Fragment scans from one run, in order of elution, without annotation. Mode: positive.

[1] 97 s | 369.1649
104.9923 5
110.0602 6
136.0755 10
152.0709 3
164.0707 100
182.0813 100
194.0802 9
333.1431 8

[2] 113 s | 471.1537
149.0957 4
179.0376 3
197.0485 7
205.0534 3
215.0598 6
219.0179 13
223.0646 7
237.0283 12
241.0749 3
245.0851 3
263.0953 10
281.1057 11
299.1166 4
305.1052 6
341.0912 3
425.1483 100
443.1587 5
471.1540 3

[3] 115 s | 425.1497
97.8771 24
263.0895 100
375.1161 31

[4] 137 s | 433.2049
80.9549 2
111.0020 2
118.9050 2
134.1047 3
147.0816 2
167.1073 3
190.1311 8
207.1382 11
208.1418 18
225.1490 10
226.1526 10
243.7272 2
433.2056 100

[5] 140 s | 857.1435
164.0712 5
177.8392 4
180.0528 4
204.0658 21
258.8597 4
303.1337 5
367.0137 5
385.0238 65
391.8026 4
403.0343 100
409.0227 25
415.0309 28
421.0432 9
427.0350 17
673.0855 7
691.1012 7
709.1111 9
811.1426 30

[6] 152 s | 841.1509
232.0248 4
255.0181 4
345.0263 5
351.0184 6
369.0292 87
381.0285 8
387.0401 100
393.0287 30
399.0397 19
405.0459 8
411.0397 22
417.0535 5
429.0543 5
471.0590 7
675.1016 16
693.1135 13
795.1447 29

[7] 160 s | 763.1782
119.0493 2
147.0445 15
178.0478 2
179.0554 3
204.0641 2
234.0741 58
305.0397 9
329.1109 5
335.0544 2
349.0904 5
365.0641 6
389.1326 33
419.0757 7
433.4099 1
437.0846 36
455.0942 19
643.1405 10
763.1860 100

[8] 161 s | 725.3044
152.0710 17
166.0863 20
172.0398 11
175.1483 3
177.0546 3
182.0815 43
194.0815 100
200.0917 4
204.0660 96
212.0920 84
283.1071 4
301.1184 12
315.1336 4
319.1307 13
325.1190 20
333.1450 8
357.1457 13
508.2064 4

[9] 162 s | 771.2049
117.0337 4
145.0285 23
177.0548 100
182.0808 5
194.0814 7
212.0920 7
283.0601 25
313.0705 36
321.0978 6
337.0714 17
339.1030 5
367.0815 8
371.1245 5
373.1400 4
379.0831 8
397.0940 6
415.1033 10
433.1137 9

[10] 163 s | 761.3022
148.0378 7
148.9741 4
179.0554 100
180.0633 7
188.7779 4
194.1593 4
217.2254 4
248.0897 92
379.1250 8
380.1357 7
405.1609 17
513.9376 5
617.5291 4
667.8317 4
761.3063 16

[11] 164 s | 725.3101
138.0906 5
152.0709 5
166.0862 12
172.0404 3
173.0968 3
182.0814 100
194.0813 26
200.0921 9
204.0659 28
212.0918 20
215.1070 3
301.1183 5
315.1341 2
319.1304 2
323.1024 7
325.1183 8
357.1450 2
508.2070 3

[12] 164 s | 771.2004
117.0337 2
145.0285 21
177.0549 100
182.0817 10
194.0827 2
212.0924 2
271.0613 3
283.0608 21
309.0778 2
313.0705 29
321.0977 3
323.0927 3
337.0709 16
367.0810 7
379.0803 7
397.0904 3
415.1026 7
433.1131 7

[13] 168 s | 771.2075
145.0285 26
177.0549 100
182.0819 4
241.0745 2
271.0592 4
283.0603 27
295.0613 4
313.0708 49
321.0974 3
337.0712 27
341.1129 3
361.0704 4
367.0815 6
379.0825 14
397.0923 10
415.1033 14
433.1131 15
616.2204 3

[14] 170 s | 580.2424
122.1565 3
145.0287 12
146.0322 5
146.9190 2
163.0392 100
177.0547 42
178.0582 26
181.0493 4
182.1195 2
323.2127 2
325.0920 4
453.5461 3

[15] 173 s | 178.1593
75.0996 1
85.9588 1
88.0217 5
90.0421 1
91.0543 4
117.0338 1
118.0369 8
119.0492 11
126.9424 1
136.1224 1
145.0284 2
146.0319 21
149.1195 2
150.0638 1
171.9815 1
178.1592 100

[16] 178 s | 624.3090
81.0336 2
105.0704 2
121.0647 4
137.0601 2
145.0285 12
159.1173 15
175.0756 8
175.1129 3
177.0549 100
187.0750 2
205.1226 3
207.0660 13
223.1342 4
293.2732 2
339.1095 3
353.2198 2
422.1103 3
537.5231 3

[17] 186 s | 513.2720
163.0391 11
245.0631 11
247.1681 4
265.1784 7
289.0535 18
351.2147 100
427.2310 2
469.2396 18

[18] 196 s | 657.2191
93.0700 8
134.0602 13
136.0756 28
162.0552 100
213.1022 5
257.0919 5
271.1082 23
297.1221 5
299.1025 34
315.1344 10
317.1134 81
339.0978 49
343.4018 4
367.0921 13
385.1029 15
452.1808 23
613.2321 52
639.2043 5

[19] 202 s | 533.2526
95.1009 3
117.0410 3
133.1014 11
163.0392 100
191.1429 6
215.7740 3
220.0705 3
249.0635 4
307.0812 5
308.9127 4
361.3489 3
428.7810 3
445.2046 32
533.2549 99

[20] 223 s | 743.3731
138.1553 5
187.8533 4
351.1422 23
384.0296 6
398.1078 5
525.2123 7
566.0844 6
595.2844 21
610.6497 5
639.2758 11
662.4624 5
679.1862 5
683.3389 100
699.3011 23
743.3689 34

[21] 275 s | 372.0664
98.9843 100
174.9923 34
251.0003 17
327.0084 6

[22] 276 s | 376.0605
98.9842 100
174.9923 11
176.9891 21
252.9982 11
254.9953 3
331.0039 7

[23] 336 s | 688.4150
81.0701 65
93.0701 68
95.0857 86
105.0700 58
107.0857 76
109.1010 57
119.0857 72
121.1013 87
131.0854 52
133.1011 68
143.0858 48
145.1011 84
157.1014 69
159.1171 56
167.1070 97
233.1533 71
559.4755 61
573.4868 100

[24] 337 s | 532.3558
119.0855 3
263.0458 21
319.1093 41
375.1727 100
431.2348 42
487.2964 32
532.3553 28

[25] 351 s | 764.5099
111.0438 6
121.1011 7
124.1527 6
133.1635 6
135.0801 5
137.0598 58
203.1791 7
231.1749 9
249.1849 13
277.1807 71
295.1899 12
575.5022 28
589.4462 100
621.4738 36
657.5890 6

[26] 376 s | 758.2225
91.0575 33
149.0450 15
167.0556 41
184.0740 16
221.0842 3
225.0438 19
239.0952 24
281.0516 13
283.0289 3
285.0113 11
299.0617 100
342.9975 3
344.9759 16
355.0697 16
359.0285 35
415.0380 12
429.0908 9
503.1073 3

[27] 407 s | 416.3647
95.0857 2
150.0674 21
151.0755 96
152.0830 13
164.0834 3
177.0917 3
191.1068 26
372.0659 2
386.0717 3
416.3652 100

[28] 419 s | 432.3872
148.0403 1
155.1705 1
164.0833 17
165.0909 49
166.0951 39
167.0966 21
168.0993 2
206.1261 7
207.1283 2
242.7480 1
275.1110 1
329.8517 1
381.0776 1
415.6944 1
432.3871 100

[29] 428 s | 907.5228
75.0923 3
125.9696 2
283.8099 4
495.1703 12
496.1707 12
541.2048 10
553.2160 4
569.2040 100
597.1998 16
628.2161 18
629.2208 36

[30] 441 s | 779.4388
81.0702 4
95.0851 4
107.0855 2
109.1013 3
119.0855 3
134.9813 3
137.0598 2
169.0260 2
175.1484 3
319.1898 3
331.2638 16
349.1978 7
387.2896 10
571.5281 2
635.4231 3
667.4529 100
685.4723 3
779.4432 28

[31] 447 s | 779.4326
81.0702 5
95.0854 5
128.8276 3
147.1163 4
158.0007 3
179.1422 4
292.0430 4
303.2700 5
331.2622 24
349.1971 4
376.8211 3
387.2874 6
667.4528 100
686.3780 3
779.4429 34

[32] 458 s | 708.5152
76.0751 3
83.8748 3
134.9818 10
220.1550 3
286.9807 3
327.0789 11
383.1411 35
415.7485 3
417.6601 3
439.2045 55
495.2661 100
551.3291 49
596.4716 15
607.3940 52
663.4556 35

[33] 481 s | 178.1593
88.0217 9
89.9637 4
90.9478 2
99.9478 2
101.9639 2
113.9634 2
115.9793 4
117.9592 2
119.0494 7
131.9744 41
147.9694 4
149.9850 16
154.9416 2
159.9689 8
172.9520 7
178.1591 100

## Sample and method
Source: Cucumis melo
Mass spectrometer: Q Exactive
Study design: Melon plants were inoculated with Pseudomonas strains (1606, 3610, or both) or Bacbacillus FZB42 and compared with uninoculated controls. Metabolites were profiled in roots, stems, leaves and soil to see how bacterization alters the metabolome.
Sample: treatment: uninoculated control; material: leaf 3
Dataset: bacterized plants
